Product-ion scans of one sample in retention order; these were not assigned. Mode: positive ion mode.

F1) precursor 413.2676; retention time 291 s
above 50% of base peak: m/z 413.262, 255.211
10-50%: m/z 395.258, 175.148, 173.132, 161.132, 159.116, 141.054, 133.102, 109.101, 107.086, 95.085
below 10%: m/z 331.015, 266.718, 211.253, 147.117, 81.070

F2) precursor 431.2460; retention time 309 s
above 50% of base peak: m/z 431.249
10-50%: m/z 413.239
below 10%: m/z 413.311, 413.190, 411.244, 407.282, 340.672, 244.288, 231.971, 101.060

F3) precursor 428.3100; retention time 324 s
above 50% of base peak: m/z 428.314
10-50%: m/z 95.085
below 10%: m/z 283.959, 121.101, 90.087, 81.070

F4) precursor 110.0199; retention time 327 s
above 50% of base peak: m/z 87.004
10-50%: m/z 96.009, 67.055
below 10%: m/z 90.948, 77.999, 72.937

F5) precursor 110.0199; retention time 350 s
above 50% of base peak: m/z 87.004
10-50%: m/z 96.009
below 10%: m/z 90.948, 86.006, 81.070, 77.999, 72.937, 67.054

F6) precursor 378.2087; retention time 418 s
above 50% of base peak: m/z 337.182
10-50%: m/z 355.193, 335.167
below 10%: m/z 356.194, 338.186, 333.151, 244.009, 232.286, 217.253, 135.941, 101.852, 88.897

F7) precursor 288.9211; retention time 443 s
above 50% of base peak: m/z 90.977
10-50%: m/z 220.934, 171.014
below 10%: m/z 234.249, 164.050, 135.999

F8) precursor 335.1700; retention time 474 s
above 50% of base peak: m/z 335.167
10-50%: m/z 333.151
below 10%: m/z 281.208, 237.056, 200.909, 163.865, 140.074, 64.919

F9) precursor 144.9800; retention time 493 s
above 50% of base peak: m/z 121.966
10-50%: m/z 103.955, 62.929
below 10%: m/z 144.982

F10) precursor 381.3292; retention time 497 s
above 50% of base peak: m/z 381.330
10-50%: m/z 145.042, 129.048
below 10%: m/z 363.319, 180.891, 131.028, 115.097, 98.027, 70.067, 55.063

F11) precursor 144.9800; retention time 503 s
above 50% of base peak: m/z 121.966
10-50%: m/z 103.955, 62.929
below 10%: m/z 144.982

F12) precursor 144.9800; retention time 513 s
above 50% of base peak: m/z 121.966
10-50%: m/z 103.955, 62.929
below 10%: m/z 144.982

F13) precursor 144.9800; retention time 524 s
above 50% of base peak: m/z 121.966
10-50%: m/z 103.955, 62.929
below 10%: m/z 144.982

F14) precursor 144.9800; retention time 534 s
above 50% of base peak: m/z 121.966
10-50%: m/z 103.955, 62.929
below 10%: m/z 144.982

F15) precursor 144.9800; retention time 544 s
above 50% of base peak: m/z 121.966
10-50%: m/z 103.955, 62.929
below 10%: m/z 144.982

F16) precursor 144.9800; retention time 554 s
above 50% of base peak: m/z 121.966
10-50%: m/z 103.955, 62.929
below 10%: m/z 144.982

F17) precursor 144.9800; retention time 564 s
above 50% of base peak: m/z 121.966
10-50%: m/z 103.955, 62.929
below 10%: m/z 144.982

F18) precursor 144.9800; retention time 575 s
above 50% of base peak: m/z 121.966
10-50%: m/z 103.955, 62.929
below 10%: m/z 144.982

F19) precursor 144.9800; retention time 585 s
above 50% of base peak: m/z 121.966
10-50%: m/z 103.955, 62.929
below 10%: m/z 144.982

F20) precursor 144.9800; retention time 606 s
above 50% of base peak: m/z 121.966
10-50%: m/z 103.955, 62.929
below 10%: m/z 144.982

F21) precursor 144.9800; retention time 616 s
above 50% of base peak: m/z 121.966
10-50%: m/z 103.955, 62.929
below 10%: m/z 144.982

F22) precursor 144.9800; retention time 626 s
above 50% of base peak: m/z 121.966
10-50%: m/z 103.955, 62.929
below 10%: m/z 144.982

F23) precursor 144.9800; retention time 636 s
above 50% of base peak: m/z 121.966
10-50%: m/z 103.955, 62.929
below 10%: m/z 144.982

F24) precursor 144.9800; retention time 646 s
above 50% of base peak: m/z 121.966
10-50%: m/z 103.955, 62.929
below 10%: m/z 144.982

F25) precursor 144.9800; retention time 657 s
above 50% of base peak: m/z 121.966
10-50%: m/z 103.955, 62.929
below 10%: m/z 144.982

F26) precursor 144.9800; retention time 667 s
above 50% of base peak: m/z 121.966
10-50%: m/z 103.955, 62.929
below 10%: m/z 144.982

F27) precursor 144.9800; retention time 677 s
above 50% of base peak: m/z 121.966
10-50%: m/z 103.955, 62.929
below 10%: m/z 144.982

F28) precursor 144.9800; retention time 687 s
above 50% of base peak: m/z 121.966
10-50%: m/z 103.955, 62.929
below 10%: m/z 144.982

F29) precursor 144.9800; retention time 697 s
above 50% of base peak: m/z 121.966
10-50%: m/z 103.955, 62.929
below 10%: m/z 144.982

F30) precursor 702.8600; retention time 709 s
above 50% of base peak: m/z 226.951, 158.964, 90.977
10-50%: m/z 362.927
below 10%: m/z 227.954

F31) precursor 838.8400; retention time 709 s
above 50% of base peak: m/z 226.951
10-50%: m/z 362.926, 158.964, 90.976
below 10%: m/z 785.268, 545.576, 487.098, 430.913, 345.864, 235.911, 187.993, 93.988

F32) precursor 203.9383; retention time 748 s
above 50% of base peak: m/z 203.938
10-50%: m/z 185.927, 84.960
below 10%: m/z 182.741, 159.363, 99.690, 71.238, 68.651, 67.334, 52.656, 52.172, 51.362

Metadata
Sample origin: Rattus norvegicus
Acquired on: Q Exactive
Method: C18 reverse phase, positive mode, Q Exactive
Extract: 50% MeOH
Setting: site NY
Material: cecum
Study: CMI - SEED - Cecum Metabolomics
MassIVE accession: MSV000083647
